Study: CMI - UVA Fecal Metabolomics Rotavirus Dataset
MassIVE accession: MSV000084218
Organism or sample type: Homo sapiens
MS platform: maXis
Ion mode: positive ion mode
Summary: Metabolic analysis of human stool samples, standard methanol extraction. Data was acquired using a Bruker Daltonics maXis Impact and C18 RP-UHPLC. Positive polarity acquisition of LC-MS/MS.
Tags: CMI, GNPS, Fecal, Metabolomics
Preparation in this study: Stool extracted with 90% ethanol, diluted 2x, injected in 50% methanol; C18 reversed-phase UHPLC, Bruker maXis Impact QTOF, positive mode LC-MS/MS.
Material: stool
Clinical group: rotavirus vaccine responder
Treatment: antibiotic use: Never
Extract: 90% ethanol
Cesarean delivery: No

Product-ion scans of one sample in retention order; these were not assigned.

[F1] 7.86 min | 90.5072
m/e        height
89.0030    100
84.9454    83
83.9389    79
79.0009    52
83.9832    38

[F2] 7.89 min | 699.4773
m/e        height
699.4741   100
697.4156   33
505.3315   8
215.1418   7
563.3748   6
299.0633   5
197.1149   5
678.4571   5
174.9903   5
385.0365   5
157.1033   5
214.1221   5
95.0813    5
617.3701   5
465.2814   4
151.1171   4
402.2608   4
483.3794   4
122.0141   4
170.1536   4
401.2191   4
433.3464   4

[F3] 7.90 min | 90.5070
m/e        height
88.0037    100
78.9995    60

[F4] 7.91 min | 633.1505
m/e        height
633.1530   100
299.0681   13
226.0445   13
631.4250   12
167.0526   11
373.1017   10
268.9986   10
225.0405   9
287.0022   9
293.0901   8
371.0921   8
613.2888   8
224.0620   8
227.0454   8
541.1279   7
438.7896   7
369.2909   7
629.4594   7
355.0734   7
209.0170   6
169.0515   6
133.0850   6

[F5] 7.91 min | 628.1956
m/e        height
225.0444   100
355.0674   72
371.0987   57
223.0608   44
285.0103   44
299.0601   36
359.0299   34
357.0638   27
207.0304   26
281.0530   23
190.9987   20
282.0498   16
91.0571    15
429.0941   15
227.0382   15
375.1009   14
445.1249   14
266.9947   12
268.9846   12
224.0675   11
283.0379   11
372.1062   11

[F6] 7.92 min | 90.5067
m/e        height
88.0030    100
83.9940    51
88.5046    34

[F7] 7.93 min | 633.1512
m/e        height
633.1481   100
223.0703   16
372.0991   13
631.4458   12
373.0999   11
356.0728   11
357.0674   9
361.0401   8
299.0691   8
283.0536   7
224.0611   7
225.0636   6
228.0433   6
355.0764   6
401.1853   6
251.7945   5
225.0408   5
359.0209   5
248.9969   5
358.0761   5
145.1026   5
347.1149   5

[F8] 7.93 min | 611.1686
m/e        height
355.0693   100
225.0418   53
371.0999   49
285.0131   39
609.3631   39
267.0000   28
299.0654   28
300.0632   27
192.0007   21
223.0638   21
191.0014   20
311.1373   20
167.0551   20
373.0842   16
430.0958   16
372.1007   15
281.0540   15
286.0091   15
356.0721   14
209.0151   14
207.0327   13
227.0364   12

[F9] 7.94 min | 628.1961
m/e        height
225.0435   100
355.0672   59
372.1044   46
371.0974   41
299.0674   37
223.0637   37
224.0685   36
285.0070   34
430.1011   31
226.0391   27
281.0509   19
266.9998   18
429.0833   18
227.0175   16
625.3981   16
249.9923   16
356.0650   15
373.1110   15
445.1177   14
283.0334   13
239.1437   13
625.3152   13

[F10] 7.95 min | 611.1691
m/e        height
225.0437   100
371.1103   88
285.0123   84
609.3577   69
223.0683   62
372.1035   60
355.0689   59
311.1301   52
357.0592   45
267.0019   37
91.0575    36
299.0665   34
207.0347   32
373.0984   30
283.0279   28
301.0607   26
281.0506   25
167.0544   25
359.0411   25
253.8572   23
286.0167   23
297.0826   23

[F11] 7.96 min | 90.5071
m/e        height
88.0047    100
83.9970    28

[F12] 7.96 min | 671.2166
m/e        height
635.2026   100
636.2030   72
671.2152   34
653.2166   34
594.1825   25
595.1894   22
667.1826   21
633.1807   19
669.4383   15
339.0387   14
633.2193   13
239.0899   12
501.1311   12
505.1317   11
620.1583   11
606.1476   11
666.1992   11
506.1468   11
634.2198   11
593.1497   10
592.1686   10
416.2324   9

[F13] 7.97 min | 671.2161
m/e        height
635.1987   100
636.1943   72
671.2198   43
576.1880   36
667.1746   22
594.2015   21
668.1893   18
669.2199   17
637.2275   17
370.8027   17
653.2023   16
89.0620    13
633.1676   13
668.1367   13
446.1128   13
378.8173   13
117.0934   12
665.1927   11
355.2796   11
372.8170   11
595.2015   11
643.2158   11

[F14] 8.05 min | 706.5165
m/e        height
108.0868   100
117.0911   95
175.1329   81
137.1065   59
99.0801    51
157.1224   40
166.1304   40
87.0428    28
365.1427   25
101.0980   23
233.1699   21
367.2820   17
79.0639    17
309.2231   16
231.1609   15
97.0648    15
291.2195   14
248.8090   13
281.2353   11
176.1378   11
387.2990   11
662.9412   11

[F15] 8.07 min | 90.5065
m/e        height
88.0026    100

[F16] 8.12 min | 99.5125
m/e        height
97.0090    100
88.0041    30
78.9983    10
98.0089    10
89.0016    10
79.9991    5

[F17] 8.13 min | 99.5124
m/e        height
97.0086    100
88.0039    76
98.0074    30
78.9995    12
83.0838    12
79.9987    11
83.9963    10

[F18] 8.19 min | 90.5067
m/e        height
88.0029    100
78.0890    40

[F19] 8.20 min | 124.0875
m/e        height
124.0855   100
101.9494   13
116.9728   11
80.0496    7
84.9474    7
115.9676   7

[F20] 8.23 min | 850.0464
m/e        height
808.0026   100
245.9396   15
809.0157   15
227.9263   11
655.9688   11
543.9554   9
236.9610   8
248.9110   8
461.9921   8
850.0429   7
209.0530   7
184.9890   7
175.9842   7
283.2683   7
165.0200   6
290.2880   6
563.9644   6
228.9111   6
290.9311   6
91.0574    6
420.0150   6
275.1560   5

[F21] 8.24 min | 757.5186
m/e        height
757.5212   100
117.0886   8
264.1481   8
563.3792   6
175.1345   5
184.0740   4
447.2978   4
337.1040   4
554.3687   4
238.1627   4
244.1718   4
294.7931   4
506.3453   4
176.9903   4
401.2273   4
291.0714   4
345.1506   4
505.3283   3
391.8122   3
172.9895   3
728.8500   3
225.7811   3

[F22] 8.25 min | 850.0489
m/e        height
807.9993   100
809.0026   19
337.1048   11
359.9486   9
247.9365   9
175.9874   8
339.9406   8
259.1759   7
389.0077   7
245.9342   6
675.9907   6
138.0985   5
285.0055   5
125.9897   5
453.3600   5
792.5865   5
807.5917   5
204.0235   5
808.9451   5
469.3768   5
166.0256   5
233.0709   5

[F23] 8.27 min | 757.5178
m/e        height
757.5165   100
186.1239   2
737.5025   2
99.0794    2
215.1469   2
505.3416   2
273.1954   2
621.4169   2
561.3699   2
157.1105   2
447.3052   2
445.3594   2
503.3241   2
184.0728   2
525.8627   2
81.0289    1
652.5629   1
244.1789   1
269.1544   1
506.3321   1
166.1304   1
461.1105   1

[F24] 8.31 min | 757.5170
m/e        height
757.5175   100
215.1454   4
186.1257   4
621.4313   2
563.3717   2
117.0906   2
233.1725   1
737.5128   1
251.0652   1
179.0709   1
586.3821   1
108.0850   1
301.0601   1
505.3497   1
622.4198   1
430.7575   1
685.1531   1
177.0893   1
198.1216   1
255.1535   1
235.1716   1
81.0309    1

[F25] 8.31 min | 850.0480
m/e        height
808.0002   100
808.9991   34
675.9703   12
850.0490   12
248.9152   10
246.9199   9
245.9378   9
299.9287   9
805.3774   7
676.9791   7
337.1048   7
232.9251   7
655.9946   7
185.9518   7
343.1665   7
348.9857   7
237.0159   6
317.6904   6
120.9076   5
173.9959   5
243.9330   5
356.0644   5

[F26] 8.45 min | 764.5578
m/e        height
117.0904   100
108.0857   100
137.1075   95
175.1325   91
233.1757   80
115.0754   62
157.1223   41
99.0802    38
166.1279   36
87.0425    30
425.3143   23
101.0972   22
81.0682    18
291.2130   16
176.1351   15
146.1125   14
109.0885   14
224.1712   14
367.2753   12
426.3100   12
541.4066   12
184.0739   12

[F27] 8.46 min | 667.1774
m/e        height
149.0435   100
430.0936   90
359.0307   88
429.0898   85
239.0951   65
225.0416   65
117.0910   61
324.9873   42
268.9853   31
355.0753   31
402.9712   31
360.0414   30
337.3417   29
207.0339   28
299.0613   28
361.0315   28
281.0546   27
371.1117   27
233.1731   25
167.0601   24
657.3973   23
137.1097   22

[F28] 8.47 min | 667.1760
m/e        height
359.0310   100
429.0964   90
239.0975   74
225.0476   44
355.0688   43
360.0352   39
207.0333   36
285.0121   32
355.2634   32
430.0926   30
91.0567    27
221.0827   27
99.0802    26
167.0583   26
149.0447   26
108.0854   24
356.0761   24
115.0815   20
81.0710    19
665.5090   19
299.0559   18
287.0151   17

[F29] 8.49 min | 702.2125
m/e        height
223.0649   100
225.0438   85
371.1027   61
355.0679   58
285.0086   54
299.0630   52
429.0869   49
445.1291   32
281.0475   30
372.1034   28
267.0043   26
149.0485   25
227.0242   22
699.4147   22
265.0188   21
297.0874   20
207.0303   18
360.0290   17
239.0943   15
446.1372   14
123.0449   14
268.9743   13

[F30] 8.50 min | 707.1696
m/e        height
707.1689   100
365.1417   35
300.0616   20
431.1006   16
371.1219   15
430.0893   14
147.0612   14
373.1017   14
268.0261   13
705.4974   13
268.0022   13
429.0806   13
285.0136   13
96.0946    12
269.0222   12
356.0686   12
167.0538   11
579.9698   11
426.1612   10
223.0680   10
323.2748   10
374.1123   10
